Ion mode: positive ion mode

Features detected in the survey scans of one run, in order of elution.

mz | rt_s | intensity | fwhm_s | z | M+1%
108.020 | 797 | 8.1e0 | 5 | - | -
151.990 | 798 | 7.8e0 | 5 | - | -
108.519 | 798 | 5.1e0 | 3 | - | -
113.966 | 798 | 4.3e1 | 4 | - | -
101.072 | 798 | 1.9e1 | 5 | - | -
241.891 | 799 | 2.9e1 | 9 | - | -
117.959 | 799 | 1.8e1 | 3 | - | -
182.968 | 800 | 8.6e1 | 4 | - | -
138.978 | 800 | 2.8e1 | 7 | - | -
110.973 | 800 | 7.7e0 | 4 | - | -
341.274 | 800 | 1.7e1 | 6 | - | -
144.988 | 800 | 1.6e1 | 5 | - | -
101.069 | 800 | 1.6e1 | 4 | - | -
139.993 | 801 | 1.0e2 | 17 | - | -
142.997 | 801 | 2.4e1 | 4 | - | -
130.972 | 801 | 1.4e1 | 8 | - | -
114.076 | 801 | 1.2e1 | 4 | - | -
100.958 | 801 | 1.1e1 | 2 | - | -
154.975 | 801 | 5.3e1 | 6 | - | -
108.017 | 801 | 1.2e1 | 4 | - | -
117.965 | 802 | 1.4e1 | 4 | - | -
196.002 | 803 | 2.0e1 | 5 | - | -
634.616 | 803 | 6.1e0 | 5 | - | -
111.522 | 804 | 6.6e1 | 8 | - | -
108.967 | 804 | 1.5e1 | 5 | - | -
100.012 | 804 | 1.9e1 | 15 | - | -
146.974 | 804 | 7.1e0 | 3 | - | -
141.964 | 805 | 6.9e1 | 3 | - | -
112.520 | 806 | 4.5e1 | 23 | - | -
115.969 | 806 | 3.9e1 | 8 | - | -
101.507 | 806 | 1.4e1 | 3 | - | -
101.968 | 807 | 7.4e0 | 9 | - | -
489.168 | 807 | 7.1e0 | 5 | - | -
102.025 | 807 | 6.1e0 | 4 | - | -
184.992 | 808 | 8.9e1 | 12 | - | -
567.218 | 808 | 1.5e1 | 6 | - | -
158.965 | 808 | 3.9e1 | 7 | - | -
165.993 | 808 | 3.7e1 | 4 | - | -
138.983 | 808 | 2.4e1 | 3 | - | -
510.274 | 808 | 1.4e1 | 5 | - | -
101.019 | 808 | 1.1e1 | 6 | - | -
113.965 | 810 | 4.3e1 | 6 | - | -
145.959 | 810 | 3.2e1 | 8 | - | -
112.516 | 811 | 2.6e1 | 5 | - | -
108.966 | 811 | 1.2e1 | 5 | - | -
182.973 | 812 | 9.9e1 | 19 | - | -
140.955 | 812 | 2.2e1 | 4 | - | -
124.962 | 812 | 1.0e1 | 6 | - | -
244.885 | 812 | 9.3e0 | 5 | - | -
100.017 | 813 | 2.1e1 | 8 | - | -
101.514 | 813 | 1.1e1 | 4 | - | -
154.972 | 813 | 4.2e1 | 7 | - | -
196.003 | 813 | 2.3e1 | 4 | - | -
101.068 | 813 | 1.7e1 | 4 | - | -
111.521 | 814 | 6.5e1 | 15 | - | -
115.966 | 814 | 3.2e1 | 3 | - | -
150.003 | 814 | 9.1e0 | 4 | - | -
126.974 | 814 | 8.1e0 | 7 | - | -
108.022 | 815 | 9.1e0 | 3 | - | -
138.977 | 815 | 2.1e1 | 3 | - | -
100.958 | 816 | 8.1e0 | 4 | - | -
101.072 | 817 | 2.9e1 | 9 | - | -
101.012 | 817 | 9.2e0 | 6 | - | -
115.968 | 817 | 3.5e1 | 11 | - | -
166.004 | 817 | 3.1e1 | 4 | - | -
103.962 | 817 | 5.4e0 | 4 | - | -
417.253 | 818 | 4.0e1 | 4 | - | -
245.888 | 818 | 1.8e1 | 4 | - | -
184.994 | 819 | 7.9e1 | 4 | - | -
113.019 | 819 | 3.7e1 | 11 | - | -
178.995 | 819 | 1.6e1 | 5 | - | -
108.963 | 819 | 1.2e1 | 5 | - | -
112.970 | 819 | 9.2e0 | 4 | - | -
165.992 | 820 | 3.8e1 | 6 | - | -
158.965 | 820 | 3.8e1 | 5 | - | -
183.965 | 820 | 2.5e1 | 6 | - | -
498.519 | 820 | 5.1e0 | 3 | - | -
112.520 | 820 | 4.2e1 | 9 | - | -
602.567 | 820 | 9.4e0 | 5 | - | -
223.994 | 821 | 6.8e1 | 5 | - | -
180.987 | 821 | 1.0e1 | 4 | - | -
108.021 | 821 | 9.1e0 | 4 | - | -
128.958 | 821 | 1.9e1 | 5 | - | -
101.006 | 821 | 1.3e1 | 4 | - | -
139.991 | 822 | 1.0e2 | 8 | - | -
143.965 | 822 | 7.2e1 | 8 | - | -
102.033 | 822 | 9.4e0 | 8 | - | -
114.014 | 822 | 7.7e0 | 4 | - | -
124.960 | 822 | 1.4e1 | 3 | - | -
187.994 | 822 | 8.1e0 | 4 | - | -
144.988 | 823 | 2.1e1 | 5 | - | -
243.889 | 823 | 4.2e1 | 2 | - | -
154.975 | 824 | 4.8e1 | 7 | - | -
604.572 | 824 | 1.0e1 | 5 | - | -
408.342 | 824 | 6.1e0 | 5 | - | -
111.522 | 824 | 6.1e1 | 3 | - | -
142.993 | 824 | 1.7e1 | 4 | - | -
506.476 | 825 | 9.1e0 | 5 | - | -
156.990 | 826 | 1.9e1 | 11 | - | -
545.380 | 826 | 1.5e1 | 3 | - | -
376.312 | 826 | 1.0e1 | 5 | - | -
108.023 | 826 | 6.4e0 | 5 | - | -
169.975 | 826 | 6.1e0 | 6 | - | -
113.968 | 827 | 3.3e1 | 4 | - | -
101.069 | 827 | 2.2e1 | 3 | - | -
141.979 | 827 | 7.8e1 | 3 | - | -
186.985 | 827 | 4.9e1 | 8 | - | -
443.337 | 827 | 2.7e1 | 5 | - | -
473.360 | 827 | 2.4e1 | 4 | - | -
438.398 | 827 | 2.2e1 | 9 | - | -
751.507 | 827 | 1.3e1 | 4 | - | -
108.966 | 827 | 1.2e1 | 4 | - | -
114.015 | 827 | 1.1e1 | 3 | - | -
110.021 | 828 | 3.7e1 | 6 | - | -
112.519 | 828 | 3.6e1 | 16 | - | -
438.411 | 828 | 1.8e1 | 6 | - | -
102.031 | 828 | 5.8e0 | 3 | - | -
524.377 | 829 | 7.8e1 | 5 | - | -
449.391 | 829 | 8.2e0 | 5 | - | -
142.992 | 830 | 2.9e1 | 7 | - | -
241.891 | 830 | 2.5e1 | 5 | - | -
337.282 | 830 | 5.7e1 | 3 | - | -
408.368 | 830 | 1.1e1 | 4 | - | -
751.626 | 830 | 5.1e0 | 3 | - | -
429.317 | 831 | 4.9e1 | 5 | - | -
295.910 | 831 | 8.1e0 | 5 | - | -
385.295 | 831 | 4.4e1 | 6 | - | -
473.354 | 832 | 4.1e1 | 6 | - | -
113.964 | 832 | 2.9e1 | 2 | - | -
114.014 | 832 | 1.1e1 | 4 | - | -
163.999 | 832 | 6.1e0 | 5 | - | -
115.965 | 832 | 3.1e1 | 7 | - | -
590.601 | 833 | 1.0e1 | 6 | - | -
146.988 | 833 | 9.3e0 | 10 | - | -
110.018 | 834 | 3.5e1 | 8 | - | -
108.024 | 835 | 9.5e0 | 7 | - | -
159.988 | 835 | 6.1e0 | 5 | - | -
100.011 | 835 | 2.0e1 | 25 | - | -
484.458 | 835 | 6.1e0 | 7 | - | -
115.969 | 836 | 3.7e1 | 14 | - | -
113.017 | 836 | 3.5e1 | 7 | - | -
466.436 | 836 | 1.5e1 | 5 | - | -
114.071 | 836 | 7.1e0 | 4 | - | -
182.970 | 836 | 1.1e2 | 13 | - | -
101.506 | 836 | 1.4e1 | 6 | - | -
688.698 | 836 | 6.1e0 | 6 | - | -
145.964 | 837 | 3.1e1 | 4 | - | -
101.010 | 837 | 1.4e1 | 10 | - | -
450.425 | 837 | 1.2e1 | 3 | - | -
143.966 | 837 | 7.4e1 | 12 | - | -
113.966 | 837 | 2.4e1 | 5 | - | -
137.970 | 838 | 2.8e1 | 8 | - | -
100.509 | 838 | 7.4e1 | 65 | - | -
125.963 | 838 | 1.2e1 | 6 | - | -
510.481 | 838 | 9.2e0 | 4 | - | -
477.429 | 838 | 7.1e0 | 5 | - | -
184.991 | 839 | 9.1e1 | 28 | - | -
243.892 | 839 | 4.2e1 | 9 | - | -
594.587 | 839 | 1.7e1 | 6 | - | -
111.522 | 839 | 6.7e1 | 27 | - | -
114.017 | 839 | 6.5e0 | 4 | - | -
145.955 | 840 | 3.2e1 | 4 | - | -
417.240 | 840 | 1.7e1 | 5 | - | -
531.216 | 840 | 6.1e0 | 4 | - | -
590.617 | 840 | 1.1e1 | 2 | - | -
117.958 | 841 | 1.4e1 | 4 | - | -
223.992 | 841 | 7.4e1 | 10 | - | -
520.490 | 841 | 1.6e1 | 3 | - | -
147.971 | 841 | 6.5e0 | 4 | - | -
100.507 | 842 | 5.7e1 | 6 | - | -
158.972 | 843 | 3.1e1 | 5 | - | -
144.990 | 844 | 2.2e1 | 6 | - | -
702.511 | 844 | 7.1e0 | 5 | - | -
638.649 | 844 | 1.1e1 | 3 | - | -
637.643 | 844 | 8.5e0 | 5 | - | -
112.520 | 845 | 3.5e1 | 5 | - | -
143.000 | 845 | 2.4e1 | 4 | - | -
101.011 | 845 | 1.6e1 | 4 | - | -
488.408 | 845 | 1.6e1 | 4 | - | -
520.510 | 846 | 1.7e1 | 4 | - | -
751.518 | 846 | 1.5e1 | 3 | - | -
139.012 | 846 | 6.1e0 | 4 | - | -
114.013 | 847 | 1.2e1 | 6 | - | -
650.657 | 847 | 8.1e0 | 4 | - | -
448.252 | 847 | 3.4e1 | 4 | - | -
527.247 | 848 | 2.5e1 | 7 | - | -
304.981 | 848 | 1.9e1 | 4 | - | -
540.558 | 848 | 1.7e1 | 4 | - | -
507.253 | 848 | 1.6e1 | 5 | - | -
607.189 | 848 | 1.5e1 | 3 | - | -
100.961 | 848 | 1.4e1 | 5 | - | -
374.302 | 849 | 2.4e1 | 6 | - | -
568.578 | 849 | 1.7e1 | 5 | - | -
965.546 | 849 | 4.6e1 | 4 | - | -
138.977 | 849 | 2.2e1 | 5 | - | -
508.480 | 849 | 1.5e1 | 4 | - | -
535.499 | 849 | 7.1e0 | 4 | - | -
126.965 | 849 | 6.5e0 | 3 | - | -
290.617 | 850 | 5.1e1 | 4 | - | -
527.230 | 850 | 3.5e1 | 4 | - | -
